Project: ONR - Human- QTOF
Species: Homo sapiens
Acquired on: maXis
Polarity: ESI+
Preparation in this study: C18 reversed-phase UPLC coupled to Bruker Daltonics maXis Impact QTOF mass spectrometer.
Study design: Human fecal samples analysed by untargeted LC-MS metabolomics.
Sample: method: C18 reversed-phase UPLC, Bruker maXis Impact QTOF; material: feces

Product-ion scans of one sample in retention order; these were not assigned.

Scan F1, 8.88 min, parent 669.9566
87.046 13% / 89.061 42% / 124.082 14% / 133.086 100% / 144.075 63% / 146.093 14% / 166.090 36% / 177.113 29% / 283.265 17% / 311.289 28% / 312.297 19% / 333.187 21% / 377.216 25% / 667.452 39% / 667.633 25% / 668.404 52%.

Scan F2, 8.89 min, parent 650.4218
89.061 1% / 133.085 1% / 647.469 1% / 650.421 100%.

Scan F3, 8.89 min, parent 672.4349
89.060 1% / 133.085 1% / 177.111 1% / 672.434 100%.

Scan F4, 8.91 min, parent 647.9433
89.060 99% / 124.081 22% / 133.085 100% / 144.079 51% / 166.089 56% / 177.110 52% / 188.101 33% / 191.103 21% / 289.163 22% / 333.187 35% / 377.210 56% / 421.239 27% / 645.391 36% / 645.435 91% / 646.387 97%.

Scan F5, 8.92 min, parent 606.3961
89.060 1% / 133.086 1% / 177.111 1% / 603.439 2% / 604.446 1% / 606.395 100%.

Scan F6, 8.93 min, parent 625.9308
133.085 5% / 540.005 5% / 541.009 10% / 622.028 25% / 623.031 100% / 623.418 4% / 624.031 18%.

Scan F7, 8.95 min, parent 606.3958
89.060 1% / 133.086 1% / 177.113 1% / 603.387 1% / 603.439 2% / 604.393 1% / 604.451 1% / 606.394 100%.

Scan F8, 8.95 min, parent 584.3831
89.061 1% / 133.086 1% / 177.112 1% / 333.193 1% / 581.374 1% / 584.381 100%.

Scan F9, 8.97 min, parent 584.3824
89.061 1% / 133.085 1% / 581.369 1% / 582.393 1% / 584.382 100%.

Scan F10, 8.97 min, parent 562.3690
89.060 1% / 133.085 1% / 177.111 1% / 282.280 2% / 310.311 2% / 559.417 2% / 560.416 1% / 562.368 100%.

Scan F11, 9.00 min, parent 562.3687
89.061 1% / 133.087 1% / 282.280 1% / 310.310 1% / 559.128 2% / 559.413 2% / 560.137 2% / 560.420 1% / 562.368 100%.

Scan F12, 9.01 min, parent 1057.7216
1054.624 1% / 1054.669 1% / 1055.638 3% / 1057.722 100%.

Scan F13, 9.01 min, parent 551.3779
89.061 9% / 123.040 6% / 133.086 18% / 144.080 11% / 177.113 8% / 193.085 6% / 211.095 6% / 221.145 6% / 223.064 8% / 225.044 10% / 255.120 7% / 285.011 14% / 298.349 12% / 299.063 17% / 333.189 7% / 355.070 23% / 356.073 11% / 375.191 7% / 377.217 5% / 421.243 8% / 514.810 7% / 518.344 100% / 518.843 37% / 519.346 16% / 548.347 15% / 548.612 7% / 549.371 25% / 551.382 18%.

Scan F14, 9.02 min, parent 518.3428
89.061 1% / 133.086 1% / 515.393 3% / 516.399 1% / 518.342 100%.

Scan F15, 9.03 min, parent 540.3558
89.061 1% / 133.087 1% / 142.026 1% / 223.065 1% / 285.006 1% / 355.070 1% / 537.284 7% / 538.289 5% / 540.355 100%.

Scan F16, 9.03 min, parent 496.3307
80.057 1% / 89.059 1% / 95.087 1% / 109.103 1% / 123.042 1% / 133.087 2% / 142.939 1% / 144.077 1% / 195.100 1% / 251.127 1% / 253.145 1% / 263.174 1% / 295.147 1% / 493.322 1% / 494.565 1% / 496.329 100%.

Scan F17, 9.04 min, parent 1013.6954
82.946 1% / 181.082 1% / 1010.599 1% / 1010.684 1% / 1011.593 2% / 1011.656 2% / 1013.696 100%.

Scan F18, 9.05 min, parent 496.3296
80.055 1% / 81.070 1% / 89.058 1% / 102.068 1% / 115.076 1% / 123.046 1% / 133.088 2% / 140.071 1% / 144.076 1% / 153.130 1% / 177.114 1% / 181.083 1% / 193.082 1% / 377.213 1% / 455.343 1% / 493.350 2% / 494.566 1% / 496.329 100%.

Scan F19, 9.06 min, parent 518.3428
69.072 1% / 80.056 1% / 123.040 1% / 133.086 1% / 140.065 1% / 177.088 1% / 195.115 1% / 197.078 1% / 209.078 1% / 211.094 1% / 267.121 1% / 313.287 2% / 515.328 1% / 515.391 2% / 516.297 1% / 516.352 1% / 516.393 1% / 518.342 100%.

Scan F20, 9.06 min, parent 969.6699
327.228 1% / 523.354 1% / 965.594 1% / 965.632 1% / 966.557 1% / 966.623 1% / 967.589 2% / 967.725 1% / 969.669 100%.

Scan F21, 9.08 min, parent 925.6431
523.347 1% / 524.358 1% / 921.552 1% / 921.682 1% / 922.019 1% / 922.545 1% / 922.617 1% / 923.591 2% / 925.643 100%.

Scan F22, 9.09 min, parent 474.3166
89.061 4% / 123.041 4% / 133.096 3% / 197.076 5% / 211.094 3% / 309.124 3% / 309.279 3% / 471.300 3% / 471.361 8% / 472.337 2% / 472.390 2% / 474.316 100%.

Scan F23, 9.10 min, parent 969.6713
133.085 1% / 211.091 1% / 380.216 1% / 531.373 1% / 587.547 2% / 683.412 1% / 881.608 1% / 884.651 1% / 965.619 2% / 966.564 2% / 966.629 2% / 967.628 4% / 969.669 100%.

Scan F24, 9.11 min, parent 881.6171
877.573 1% / 878.579 1% / 879.567 3% / 881.618 100%.

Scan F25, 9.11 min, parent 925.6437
140.064 1% / 237.108 1% / 327.222 1% / 507.357 1% / 523.359 2% / 567.404 1% / 587.549 1% / 921.600 1% / 922.004 1% / 922.594 2% / 923.561 3% / 923.611 3% / 925.641 100%.

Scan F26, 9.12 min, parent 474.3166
123.040 6% / 140.071 9% / 149.057 5% / 181.082 6% / 193.083 7% / 197.079 7% / 251.047 6% / 255.126 5% / 341.153 5% / 349.268 18% / 471.306 6% / 472.247 6% / 474.314 100%.

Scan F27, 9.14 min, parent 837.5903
140.066 1% / 483.349 1% / 523.368 1% / 833.588 1% / 834.519 2% / 834.559 2% / 835.535 5% / 835.649 2% / 837.591 100%.

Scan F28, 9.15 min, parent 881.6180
140.072 1% / 205.121 1% / 321.212 2% / 327.230 1% / 339.217 2% / 343.219 1% / 381.154 1% / 401.356 1% / 521.343 1% / 523.359 11% / 524.362 4% / 525.372 1% / 545.341 1% / 567.341 1% / 575.354 1% / 689.464 1% / 877.586 2% / 878.561 4% / 879.559 9% / 881.615 100%.

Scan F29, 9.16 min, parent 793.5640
140.069 1% / 197.077 1% / 381.301 2% / 382.298 1% / 435.320 1% / 483.269 1% / 537.348 1% / 570.542 1% / 789.513 1% / 789.582 1% / 790.479 2% / 790.565 2% / 791.523 5% / 793.565 100%.

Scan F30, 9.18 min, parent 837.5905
97.105 2% / 140.069 3% / 193.082 1% / 221.111 1% / 223.095 1% / 227.129 1% / 264.164 1% / 325.172 1% / 327.225 2% / 328.228 1% / 483.335 2% / 519.361 1% / 523.357 2% / 817.582 1% / 833.536 2% / 834.555 5% / 835.536 12% / 835.651 4% / 837.590 100%.

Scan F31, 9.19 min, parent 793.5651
123.042 1% / 140.069 1% / 295.157 1% / 300.207 1% / 335.214 1% / 493.371 1% / 675.452 1% / 789.484 1% / 789.562 1% / 790.549 4% / 791.530 6% / 793.565 100%.

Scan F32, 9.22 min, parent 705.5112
80.948 1% / 167.103 1% / 184.071 1% / 239.084 1% / 239.127 1% / 315.158 1% / 370.171 1% / 391.240 1% / 437.235 1% / 445.372 1% / 449.336 1% / 702.444 2% / 703.475 6% / 705.512 100%.

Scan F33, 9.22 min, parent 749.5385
140.066 2% / 181.083 1% / 193.086 1% / 217.118 1% / 357.279 3% / 491.337 1% / 746.517 2% / 747.505 8% / 749.539 100%.

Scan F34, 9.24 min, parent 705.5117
125.095 1% / 140.067 1% / 141.092 1% / 165.088 1% / 184.072 1% / 209.078 1% / 267.126 1% / 327.230 1% / 345.205 1% / 391.239 1% / 449.330 1% / 493.359 1% / 672.434 1% / 702.482 2% / 703.349 1% / 703.477 10% / 705.512 100%.

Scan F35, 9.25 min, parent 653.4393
171.104 3% / 211.093 17% / 273.255 3% / 283.260 4% / 327.216 3% / 395.244 3% / 465.329 10% / 466.336 3% / 609.453 4% / 610.458 4% / 619.454 3% / 649.457 3% / 650.352 3% / 650.429 11% / 651.439 22% / 653.437 100%.

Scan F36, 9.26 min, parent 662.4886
211.096 6% / 227.145 3% / 305.170 3% / 311.296 10% / 333.165 3% / 355.264 5% / 363.221 3% / 425.345 3% / 491.344 4% / 505.348 3% / 524.512 7% / 545.346 4% / 605.394 4% / 659.462 12% / 660.453 11% / 662.491 100%.

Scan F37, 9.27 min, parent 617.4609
125.992 3% / 204.971 2% / 269.937 4% / 274.932 2% / 287.945 2% / 289.939 3% / 290.926 3% / 291.940 2% / 317.172 10% / 329.957 3% / 331.953 7% / 333.949 3% / 349.960 3% / 351.958 4% / 353.954 4% / 373.965 3% / 391.977 3% / 393.971 16% / 413.976 11% / 415.974 8% / 455.988 15% / 457.981 5% / 475.993 17% / 477.989 26% / 540.007 58% / 558.017 17% / 615.459 19% / 617.461 100%.

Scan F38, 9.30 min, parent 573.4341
95.086 3% / 97.064 1% / 107.084 2% / 109.101 2% / 113.062 1% / 125.095 2% / 135.114 2% / 147.115 2% / 181.084 2% / 195.097 2% / 209.081 3% / 279.230 1% / 295.122 1% / 298.147 2% / 311.147 1% / 391.348 1% / 539.440 1% / 557.455 3% / 558.451 1% / 571.400 4% / 573.433 100%.

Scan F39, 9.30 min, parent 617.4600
125.990 4% / 289.939 4% / 290.925 4% / 311.950 4% / 317.173 13% / 318.177 4% / 331.953 9% / 337.236 7% / 351.957 9% / 373.967 5% / 393.969 14% / 395.964 4% / 413.976 11% / 415.973 13% / 416.968 4% / 455.989 19% / 475.993 24% / 477.988 35% / 478.992 4% / 540.006 89% / 558.019 29% / 614.447 4% / 615.457 30% / 617.462 100%.

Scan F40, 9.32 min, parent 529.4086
123.042 2% / 183.067 2% / 196.101 2% / 237.107 2% / 283.113 2% / 327.227 2% / 527.368 2% / 529.407 100%.

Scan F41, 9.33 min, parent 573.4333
109.064 3% / 121.101 5% / 123.080 5% / 131.087 3% / 159.119 3% / 197.081 2% / 211.096 3% / 213.011 3% / 277.217 3% / 279.230 5% / 555.443 2% / 557.453 4% / 558.454 4% / 571.340 3% / 571.396 3% / 573.434 100%.

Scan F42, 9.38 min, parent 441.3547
121.101 6% / 136.118 4% / 179.068 6% / 193.088 5% / 235.131 4% / 237.106 6% / 441.353 100%.

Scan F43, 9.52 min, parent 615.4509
107.084 4% / 119.084 3% / 123.041 7% / 237.104 5% / 243.177 3% / 269.188 4% / 295.145 4% / 317.174 4% / 317.209 4% / 329.240 16% / 333.204 5% / 335.220 5% / 337.231 14% / 339.250 7% / 361.232 3% / 407.328 4% / 409.350 3% / 410.353 3% / 425.343 18% / 426.340 4% / 427.355 7% / 612.441 5% / 613.326 3% / 613.379 5% / 613.421 8% / 613.453 9% / 613.522 3% / 615.452 100%.

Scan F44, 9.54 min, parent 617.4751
269.938 2% / 289.943 3% / 290.926 2% / 329.241 14% / 329.961 2% / 330.246 14% / 331.249 3% / 331.954 5% / 335.216 3% / 337.236 14% / 338.235 5% / 339.248 4% / 351.958 3% / 373.966 2% / 393.970 9% / 395.963 2% / 413.977 5% / 415.970 4% / 455.986 6% / 457.982 3% / 475.995 7% / 477.988 15% / 540.005 34% / 558.017 11% / 599.464 2% / 614.447 3% / 615.456 33% / 617.474 100%.

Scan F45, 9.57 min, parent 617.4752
125.990 2% / 269.934 2% / 289.944 3% / 329.245 8% / 329.956 2% / 330.245 6% / 331.952 4% / 335.220 3% / 337.235 22% / 338.236 3% / 339.250 11% / 340.252 4% / 351.959 3% / 391.974 2% / 393.969 8% / 395.965 2% / 413.977 6% / 415.974 5% / 427.355 2% / 455.986 6% / 457.979 2% / 475.992 7% / 477.992 10% / 540.006 34% / 558.018 11% / 614.445 2% / 615.457 29% / 617.474 100%.

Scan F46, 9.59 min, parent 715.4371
123.042 4% / 140.068 3% / 165.088 4% / 181.083 3% / 197.077 4% / 217.124 3% / 227.128 4% / 233.078 16% / 301.209 3% / 311.148 3% / 313.120 2% / 339.148 3% / 339.249 6% / 383.178 2% / 401.231 3% / 433.212 3% / 459.193 10% / 460.203 3% / 527.334 19% / 528.328 3% / 531.354 2% / 545.338 4% / 712.426 3% / 712.518 10% / 713.376 4% / 713.443 12% / 713.503 22% / 715.438 100%.

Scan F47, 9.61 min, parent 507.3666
184.890 7% / 195.096 12% / 197.077 6% / 223.093 5% / 263.152 6% / 311.294 7% / 313.269 6% / 449.322 7% / 465.331 7% / 505.234 6% / 505.276 8% / 505.338 15% / 505.382 12% / 507.367 100%.

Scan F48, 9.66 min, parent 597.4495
81.070 7% / 109.101 10% / 119.085 11% / 125.097 6% / 135.115 9% / 147.114 8% / 149.094 7% / 159.115 9% / 165.126 6% / 193.085 6% / 195.101 6% / 209.077 11% / 247.132 8% / 259.126 8% / 277.224 6% / 279.234 15% / 301.175 6% / 316.202 9% / 318.218 13% / 410.339 6% / 447.377 7% / 459.297 6% / 541.466 6% / 559.474 13% / 577.484 6% / 595.347 7% / 595.427 19% / 597.448 100%.

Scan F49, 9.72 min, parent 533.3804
111.043 5% / 181.082 8% / 184.889 9% / 195.097 9% / 282.274 9% / 531.387 15% / 531.438 13% / 533.381 100%.

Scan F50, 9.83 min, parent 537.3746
225.109 5% / 282.281 6% / 495.299 100% / 496.305 27% / 497.305 5% / 535.388 4% / 537.376 30%.

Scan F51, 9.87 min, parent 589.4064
184.888 7% / 237.108 5% / 558.012 4% / 586.444 4% / 587.407 8% / 587.549 100% / 589.408 85%.
